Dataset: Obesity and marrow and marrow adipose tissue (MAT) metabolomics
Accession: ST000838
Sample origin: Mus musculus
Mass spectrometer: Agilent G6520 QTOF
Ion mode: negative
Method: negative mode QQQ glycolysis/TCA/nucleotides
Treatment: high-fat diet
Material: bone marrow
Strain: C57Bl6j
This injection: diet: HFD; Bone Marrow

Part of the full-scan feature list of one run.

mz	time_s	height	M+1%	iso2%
886.657	517	1.1e3	-	-
598.954	518	3.2e3	-	-
474.860	518	2.4e3	-	-
428.934	518	1.8e3	-	-
452.895	518	1.6e3	-	-
411.992	518	1.5e3	-	-
870.659	518	1.4e3	-	-
1001.608	518	1.2e3	-	-
940.655	519	2.0e3	-	-
876.675	519	1.8e3	-	-
614.900	519	1.4e3	-	-
810.720	519	1.3e3	-	-
710.755	520	3.8e3	-	-
662.753	520	2.2e3	-	-
858.723	520	2.1e3	-	-
248.897	520	1.8e3	-	-
917.654	520	1.6e3	-	-
876.665	520	1.5e3	-	-
936.649	520	1.4e3	-	-
844.663	520	1.3e3	-	-
344.852	521	2.2e3	-	-
198.971	521	1.7e3	-	-
893.651	521	1.4e3	-	-
772.721	521	1.3e3	-	-
1042.601	521	1.2e3	-	-
954.609	521	1.2e3	-	-
802.722	521	1.1e3	-	-
1030.622	522	1.5e3	-	-
787.679	522	1.5e3	-	-
1096.585	522	1.4e3	-	-
1038.620	522	1.4e3	-	-
682.712	522	1.4e3	-	-
558.781	522	1.3e3	-	-
518.864	522	1.3e3	-	-
1166.541	522	1.2e3	-	-
972.629	522	1.2e3	-	-
834.688	523	3.0e3	-	-
482.874	523	2.7e3	-	-
498.902	523	2.6e3	-	-
884.673	523	2.0e3	49	-
1050.600	523	1.6e3	-	-
1086.594	523	1.5e3	-	-
832.681	523	1.4e3	-	-
1126.558	523	1.3e3	-	-
1096.600	523	1.3e3	-	-
656.907	523	1.2e3	-	-
855.683	523	1.2e3	-	-
825.718	523	1.1e3	-	-
984.641	523	1.1e3	-	-
510.849	523	1.1e3	-	-
588.838	524	2.4e3	-	-
980.640	524	2.1e3	-	-
264.928	524	2.0e3	-	-
860.687	524	1.8e3	-	-
752.750	524	1.6e3	-	-
802.705	524	1.4e3	-	-
1155.561	524	1.3e3	-	-
1130.570	524	1.3e3	-	-
1004.626	524	1.2e3	-	-
1108.575	524	1.2e3	-	-
1025.599	524	1.1e3	-	-
989.644	524	1.1e3	-	-
704.751	524	1.1e3	-	-
974.642	524	1.1e3	-	-
434.867	525	3.3e3	-	-
614.742	525	1.5e3	-	-
416.902	526	2.7e3	-	-
614.986	526	2.2e3	-	-
628.833	526	1.8e3	-	-
932.655	526	1.8e3	-	-
1178.560	526	1.5e3	65	-
470.945	526	1.5e3	-	-
865.663	526	1.4e3	87	-
999.624	526	1.2e3	-	-
576.821	526	1.1e3	-	-
540.830	527	2.9e3	-	-
598.867	527	2.1e3	-	-
1038.611	527	1.5e3	-	-
811.690	527	1.4e3	-	-
566.798	527	1.3e3	-	-
748.724	527	1.3e3	-	-
806.697	527	1.2e3	-	-
624.757	528	1.8e3	-	-
1082.586	528	1.3e3	-	-
1053.588	528	1.3e3	-	-
948.615	528	1.3e3	-	-
869.650	528	1.3e3	-	-
835.689	528	1.2e3	-	-
686.836	528	1.1e3	-	-
1128.601	528	1.1e3	-	-
532.898	529	2.5e3	-	-
622.912	529	1.9e3	-	-
812.686	529	1.6e3	-	-
682.725	529	1.4e3	-	-
808.681	530	1.2e3	-	-
916.685	530	1.2e3	-	-
778.709	531	2.0e3	-	-
712.752	531	1.7e3	-	-
704.834	531	1.4e3	-	-
680.866	531	1.3e3	-	-
